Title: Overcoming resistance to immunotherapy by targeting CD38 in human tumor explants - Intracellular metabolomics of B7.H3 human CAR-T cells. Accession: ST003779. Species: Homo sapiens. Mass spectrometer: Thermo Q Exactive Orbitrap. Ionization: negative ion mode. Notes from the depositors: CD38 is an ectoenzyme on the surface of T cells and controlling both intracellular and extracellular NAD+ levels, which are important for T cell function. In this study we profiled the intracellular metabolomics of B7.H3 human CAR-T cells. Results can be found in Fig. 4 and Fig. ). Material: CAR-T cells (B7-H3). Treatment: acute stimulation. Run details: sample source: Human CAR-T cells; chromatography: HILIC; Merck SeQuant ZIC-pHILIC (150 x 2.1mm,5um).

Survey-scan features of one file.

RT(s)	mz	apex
15	108.020	4.1e5
15	177.078	3.9e5
15	189.078	3.9e5
15	186.078	3.8e5
15	198.078	3.7e5
15	187.062	3.7e5
15	150.067	3.4e5
15	161.047	3.4e5
15	162.067	3.4e5
15	92.025	3.0e5
15	173.083	3.0e5
15	149.046	3.0e5
15	216.089	3.0e5
15	225.089	2.8e5
15	95.025	2.7e5
15	137.035	2.6e5
15	160.062	2.6e5
15	164.046	2.5e5
15	125.035	2.5e5
15	166.061	2.4e5
15	184.062	2.4e5
15	146.036	2.3e5
15	228.089	2.2e5
15	200.094	2.2e5
15	179.057	2.1e5
15	135.067	2.0e5
15	152.046	2.0e5
15	146.072	2.0e5
15	138.067	2.0e5
15	150.031	2.0e5
15	190.073	1.8e5
15	174.067	1.7e5
15	196.062	1.7e5
15	108.056	1.7e5
15	183.067	1.7e5
15	193.073	1.6e5
15	203.093	1.6e5
15	212.094	1.6e5
15	113.035	1.6e5
15	161.083	1.5e5
21	116.928	8.9e5
26	132.056	9.7e5
26	189.078	2.1e5
26	202.073	1.7e5
26	216.089	1.5e5
33	132.056	9.0e5
33	171.067	4.8e5
33	121.052	3.9e5
33	186.078	2.3e5
33	210.078	1.6e5
43	100.985	1.1e6
46	132.056	6.7e5
48	232.924	4.6e5
54	132.056	1.0e6
54	121.052	6.1e5
54	171.067	5.6e5
54	163.062	5.1e5
54	175.062	3.9e5
54	159.067	3.7e5
54	186.078	2.6e5
54	189.078	2.5e5
54	202.073	2.5e5
54	177.078	2.4e5
54	200.094	2.0e5
54	173.083	1.9e5
54	216.088	1.7e5
54	201.078	1.6e5
55	100.985	1.0e6
69	100.985	1.1e6
71	210.078	2.1e5
71	185.083	1.9e5
71	183.067	1.8e5
71	146.072	1.7e5
72	132.056	1.3e6
72	95.980	8.8e5
72	171.067	7.3e5
72	121.052	6.7e5
72	148.051	6.2e5
72	133.052	5.9e5
72	118.041	4.7e5
72	175.062	4.2e5
72	130.041	3.9e5
72	186.078	3.2e5
72	198.078	3.1e5
72	189.078	2.8e5
72	202.073	2.4e5
72	133.040	1.9e5
72	201.078	1.9e5
72	144.056	1.9e5
72	225.089	1.8e5
73	232.924	5.3e5
73	216.089	2.2e5
78	145.052	1.1e6
78	171.067	8.1e5
78	163.062	6.3e5
78	177.078	2.7e5
78	228.089	2.3e5
78	212.094	2.0e5
78	179.057	1.7e5
83	232.924	5.3e5
83	292.891	2.1e5
85	163.062	1.4e6
85	159.067	1.4e6
85	134.036	1.2e6
85	175.062	1.2e6
85	147.067	1.0e6
85	120.056	1.0e6
85	186.078	9.8e5
85	136.051	9.2e5
85	189.078	9.1e5
85	198.078	8.6e5
85	200.094	8.2e5
85	173.083	8.1e5
85	172.062	7.6e5
85	144.056	6.9e5
85	202.073	6.8e5
85	162.067	6.8e5
85	150.067	6.7e5
85	187.062	6.6e5
85	185.083	6.6e5
85	210.078	6.5e5
85	216.089	6.4e5
85	177.078	6.4e5
85	214.073	6.2e5
85	146.072	5.8e5
85	225.089	5.7e5
85	228.089	5.6e5
85	160.051	5.6e5
85	184.062	5.5e5
85	105.046	5.5e5
85	201.078	5.4e5
85	183.067	5.1e5
85	212.094	5.1e5
85	161.047	5.0e5
85	173.046	4.7e5
85	149.047	4.5e5
85	237.089	4.4e5
85	135.067	4.3e5
85	196.062	4.2e5
85	158.047	4.0e5
85	213.089	3.9e5
85	190.073	3.9e5
85	239.105	3.8e5
85	121.040	3.8e5
85	156.056	3.7e5
85	174.067	3.7e5
85	255.099	3.6e5
85	191.093	3.6e5
85	203.093	3.6e5
85	116.025	3.6e5
85	215.104	3.6e5
85	155.036	3.4e5
85	243.099	3.4e5
85	169.052	3.3e5
85	224.094	3.3e5
85	182.047	3.3e5
85	251.105	3.2e5
85	230.104	3.2e5
85	242.104	3.1e5
85	241.084	3.1e5
85	200.057	3.1e5
85	138.067	3.1e5
85	211.073	3.0e5
85	199.062	3.0e5
85	158.072	3.0e5
85	223.073	3.0e5
85	240.089	2.9e5
85	174.078	2.9e5
85	215.093	2.9e5
85	166.061	2.9e5
85	135.056	2.9e5
85	278.115	2.8e5
85	178.062	2.8e5
85	179.057	2.7e5
85	205.073	2.7e5
85	204.089	2.6e5
85	161.083	2.6e5
85	226.073	2.6e5
85	232.083	2.5e5
85	282.110	2.5e5
85	213.078	2.5e5
85	227.104	2.5e5
85	188.057	2.5e5
85	197.083	2.5e5
85	267.099	2.4e5
85	229.084	2.4e5
85	269.115	2.4e5
85	164.083	2.4e5
85	108.056	2.4e5
85	162.078	2.2e5
85	143.036	2.1e5
85	199.073	2.1e5
85	165.078	2.0e5
85	176.083	2.0e5
85	193.073	2.0e5
85	217.073	2.0e5
85	222.078	2.0e5
85	151.062	2.0e5
85	253.084	1.9e5
85	219.088	1.9e5
85	192.089	1.8e5
85	147.031	1.8e5
85	142.041	1.8e5
85	212.057	1.7e5
85	134.072	1.7e5
85	139.051	1.7e5
85	195.067	1.7e5
85	170.047	1.6e5
85	230.068	1.6e5
85	207.088	1.6e5
85	184.051	1.6e5
85	190.062	1.6e5
85	117.021	1.6e5
85	181.052	1.5e5
85	188.093	1.5e5
94	116.928	5.1e5
94	865.506	2.1e5
95	145.052	1.3e6
95	121.052	1.1e6
95	163.062	9.6e5
95	148.051	8.9e5
95	175.062	6.6e5
95	130.041	5.3e5
95	186.078	4.8e5
95	198.078	4.6e5
95	147.067	4.6e5
95	187.062	4.1e5
95	177.078	3.8e5
95	108.020	3.7e5
95	200.094	3.7e5
95	162.067	3.7e5
95	173.083	3.7e5
95	150.067	3.7e5
95	216.088	3.5e5
95	773.536	3.0e5
95	210.078	3.0e5
95	214.073	3.0e5
95	772.530	2.8e5
95	225.089	2.8e5
95	135.067	2.3e5
95	183.067	2.2e5
95	166.062	2.0e5
95	465.304	2.0e5
95	836.547	1.9e5
95	237.089	1.8e5
95	771.521	1.8e5
95	764.526	1.8e5
95	241.084	1.6e5
95	213.089	1.6e5
95	909.552	1.6e5
95	156.056	1.6e5
96	748.532	8.7e5
96	883.537	5.9e5
96	746.514	5.7e5
96	861.552	4.0e5
96	774.545	4.0e5
96	788.549	2.8e5
96	834.529	2.1e5
96	911.566	1.7e5
96	812.546	1.6e5
97	722.514	8.8e5
97	750.547	6.1e5
97	720.499	2.4e5
97	742.540	2.0e5
97	786.531	1.9e5
98	820.572	7.7e5
98	870.589	4.5e5
98	826.562	2.6e5
98	776.562	2.0e5
98	136.015	1.6e5
99	339.199	8.6e5
99	846.590	7.9e5
99	671.143	5.7e5
99	868.573	5.3e5
99	854.594	4.3e5
99	842.559	4.3e5
99	828.577	4.0e5
99	202.073	3.9e5
99	818.557	3.6e5
99	844.573	3.3e5
99	806.593	2.8e5
99	778.563	2.7e5
99	767.546	2.1e5
99	866.558	2.1e5
99	775.550	2.1e5
99	856.609	2.0e5
99	367.215	2.0e5
99	894.588	1.9e5
99	397.226	1.7e5
99	152.046	1.6e5
101	313.078	4.4e5
101	852.579	2.9e5
101	792.541	2.6e5
101	273.126	2.5e5
101	353.200	2.2e5
101	804.578	1.9e5
101	255.245	1.8e5
101	830.591	1.7e5
101	303.233	1.5e5
102	323.189	2.9e5
102	160.062	2.1e5
102	365.163	1.6e5
103	435.957	1.0e6
103	171.067	9.4e5
103	159.067	6.6e5
103	118.041	5.4e5
103	189.078	4.4e5
103	190.073	2.3e5
103	203.093	2.1e5
103	191.093	1.9e5
103	230.104	1.7e5
103	79.957	1.7e5
103	174.078	1.6e5
103	205.073	1.6e5
104	374.244	1.5e6
104	279.163	8.7e5
104	763.564	4.8e5
104	309.173	3.0e5
105	471.117	4.8e5
105	309.152	4.4e5
105	311.132	2.9e5
105	369.980	2.1e5
105	315.136	2.1e5
105	447.133	1.7e5
105	269.248	1.6e5
106	283.137	8.4e5
106	295.137	7.3e5
106	280.952	5.8e5
106	279.123	5.7e5
106	227.201	5.2e5
106	325.147	4.8e5
106	341.179	3.1e5
106	485.133	2.7e5
106	307.137	1.5e5
108	239.059	1.3e6
108	413.197	9.4e5
108	281.248	6.8e5
108	327.163	5.2e5
108	281.142	4.0e5
108	339.163	3.5e5
108	766.542	3.4e5
108	277.144	3.2e5
108	269.085	3.0e5
108	385.178	2.7e5
108	269.121	2.6e5
108	283.101	2.3e5
108	205.159	2.2e5
108	337.053	2.0e5
108	293.121	1.8e5
108	240.058	1.8e5
108	761.548	1.6e5
108	297.046	1.6e5
109	209.085	1.0e6
109	223.028	5.6e5
109	257.175	5.3e5
109	269.211	4.5e5
109	313.147	3.0e5
109	267.105	2.3e5
109	271.227	2.1e5
109	269.129	1.6e5
110	255.069	3.9e5
111	216.124	1.4e6
111	199.170	3.6e5
113	241.053	5.3e5
115	367.064	9.7e5
115	222.040	5.8e5
115	261.058	1.7e5
116	299.114	5.5e5
116	281.059	4.8e5
116	185.154	3.7e5
116	385.075	2.3e5
116	433.030	2.2e5
117	360.120	1.7e5
118	132.056	1.2e6
118	498.289	1.1e6
118	232.924	5.9e5
118	149.009	4.2e5
118	483.169	3.6e5
118	177.078	3.3e5
118	74.007	2.9e5
118	556.326	2.1e5
118	401.110	2.0e5
118	209.094	1.7e5
118	509.052	1.5e5
119	227.038	7.3e5
119	329.125	5.3e5
119	201.113	4.4e5
119	166.040	4.3e5
119	201.022	2.7e5
119	199.134	1.5e5
120	355.073	8.7e5
120	117.034	7.3e5
120	171.059	3.9e5
120	193.048	3.8e5
120	158.061	3.4e5
120	177.092	2.9e5
120	230.996	2.5e5
120	248.989	1.8e5
120	396.087	1.7e5
120	689.175	1.6e5
